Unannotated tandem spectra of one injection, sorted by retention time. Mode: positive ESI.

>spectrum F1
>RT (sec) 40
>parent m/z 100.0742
|mass|RelativeIntensity|
|:---|:---|
|83.084|5|
|88.023|10|
|98.442|9|
|100.074|100|
//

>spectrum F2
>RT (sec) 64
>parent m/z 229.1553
|mass|RelativeIntensity|
|:---|:---|
|83.086|5|
|86.088|4|
|116.069|48|
|147.113|5|
|158.997|4|
|159.965|3|
|160.992|5|
|163.940|4|
|164.028|4|
|173.016|5|
|178.997|6|
|183.115|3|
|186.957|5|
|188.074|4|
|204.965|4|
|205.050|9|
|211.127|3|
|212.100|4|
|213.005|5|
|216.117|5|
|227.087|5|
|229.155|100|
//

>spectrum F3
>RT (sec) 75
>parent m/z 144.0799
|mass|RelativeIntensity|
|:---|:---|
|81.964|3|
|84.959|5|
|85.059|2|
|101.069|3|
|115.037|4|
|115.055|10|
|116.061|2|
|117.072|11|
|118.061|2|
|120.019|2|
|134.005|2|
|144.078|100|
//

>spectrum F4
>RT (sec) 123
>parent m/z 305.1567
|mass|RelativeIntensity|
|:---|:---|
|122.027|6|
|163.114|5|
|171.084|6|
|179.044|7|
|186.154|6|
|186.978|10|
|189.168|8|
|190.012|6|
|211.967|8|
|215.092|6|
|220.964|6|
|221.094|13|
|232.862|6|
|244.062|8|
|259.146|7|
|261.082|7|
|263.130|8|
|276.000|5|
|284.976|5|
|287.227|7|
|291.085|6|
|305.159|100|
//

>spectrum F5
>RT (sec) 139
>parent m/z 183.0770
|mass|RelativeIntensity|
|:---|:---|
|89.941|18|
|121.094|4|
|126.046|8|
|129.960|6|
|137.007|8|
|139.051|6|
|143.072|12|
|143.996|6|
|156.116|9|
|159.969|7|
|161.037|7|
|161.064|28|
|162.005|6|
|163.025|6|
|181.044|16|
|183.077|100|
//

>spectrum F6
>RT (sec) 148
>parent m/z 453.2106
|mass|RelativeIntensity|
|:---|:---|
|110.066|4|
|120.082|15|
|146.094|4|
|147.058|4|
|155.084|4|
|182.078|5|
|188.072|4|
|201.099|4|
|221.165|4|
|227.102|6|
|229.905|4|
|247.036|4|
|249.163|4|
|251.835|4|
|337.194|4|
|352.856|5|
|382.230|4|
|393.198|13|
|423.706|6|
|451.217|72|
|451.269|8|
|453.213|100|
//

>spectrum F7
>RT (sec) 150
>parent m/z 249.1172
|mass|RelativeIntensity|
|:---|:---|
|100.997|3|
|104.027|3|
|117.061|3|
|118.997|5|
|121.027|2|
|137.006|5|
|139.054|6|
|145.014|4|
|152.061|3|
|158.060|2|
|161.066|6|
|163.028|5|
|181.040|3|
|183.073|3|
|189.045|2|
|194.046|3|
|194.103|3|
|207.053|16|
|227.102|9|
|228.105|2|
|233.072|3|
|249.117|100|
//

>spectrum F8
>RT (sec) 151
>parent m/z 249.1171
|mass|RelativeIntensity|
|:---|:---|
|100.024|3|
|100.991|4|
|113.034|5|
|118.999|3|
|124.087|3|
|126.043|4|
|136.992|3|
|138.087|3|
|148.060|7|
|157.087|4|
|163.024|17|
|165.005|3|
|177.045|8|
|181.039|5|
|184.958|3|
|201.093|7|
|207.050|18|
|218.045|4|
|227.107|5|
|233.075|8|
|236.025|4|
|249.119|100|
//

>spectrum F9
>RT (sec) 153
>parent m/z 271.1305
|mass|RelativeIntensity|
|:---|:---|
|80.055|12|
|89.057|15|
|97.064|7|
|107.048|10|
|110.068|9|
|112.070|10|
|121.047|10|
|133.086|8|
|140.069|14|
|142.994|7|
|143.083|8|
|155.105|9|
|161.055|11|
|181.059|8|
|195.098|8|
|221.070|7|
|229.130|7|
|233.068|7|
|251.075|7|
|271.131|100|
//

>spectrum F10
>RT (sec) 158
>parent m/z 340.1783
|mass|RelativeIntensity|
|:---|:---|
|76.039|8|
|87.046|5|
|89.056|17|
|90.059|8|
|109.072|5|
|124.080|13|
|133.083|17|
|145.012|5|
|166.098|5|
|185.028|5|
|190.084|5|
|197.033|5|
|207.062|7|
|212.067|5|
|215.033|6|
|246.112|5|
|257.153|5|
|265.160|5|
|296.109|5|
|299.118|5|
|337.180|6|
|340.178|100|
//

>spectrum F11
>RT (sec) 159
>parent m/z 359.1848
|mass|RelativeIntensity|
|:---|:---|
|80.053|15|
|86.095|28|
|89.059|47|
|102.069|9|
|120.083|6|
|124.080|9|
|131.067|6|
|133.086|22|
|144.078|12|
|155.096|7|
|166.088|12|
|177.115|25|
|188.099|8|
|199.142|7|
|199.181|46|
|210.116|8|
|227.175|36|
|245.189|18|
|254.141|6|
|340.210|8|
|351.196|15|
|359.182|100|
//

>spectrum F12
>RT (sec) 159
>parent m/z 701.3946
|mass|RelativeIntensity|
|:---|:---|
|89.055|3|
|133.082|2|
|136.076|2|
|183.094|3|
|210.055|2|
|275.044|2|
|287.207|3|
|306.146|2|
|315.192|3|
|335.078|2|
|384.209|2|
|410.187|2|
|420.014|3|
|422.122|2|
|428.223|3|
|440.331|2|
|462.675|3|
|561.252|2|
|592.990|3|
|631.343|2|
|698.437|3|
|701.395|100|
//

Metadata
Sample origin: Homo sapiens
MS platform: maXis
Extract: methanol-water (1:1)
Clinical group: liver cirrhosis
Material: feces
Method: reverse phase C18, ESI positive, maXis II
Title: twin study
Tags: fecal, NAFLD, twins
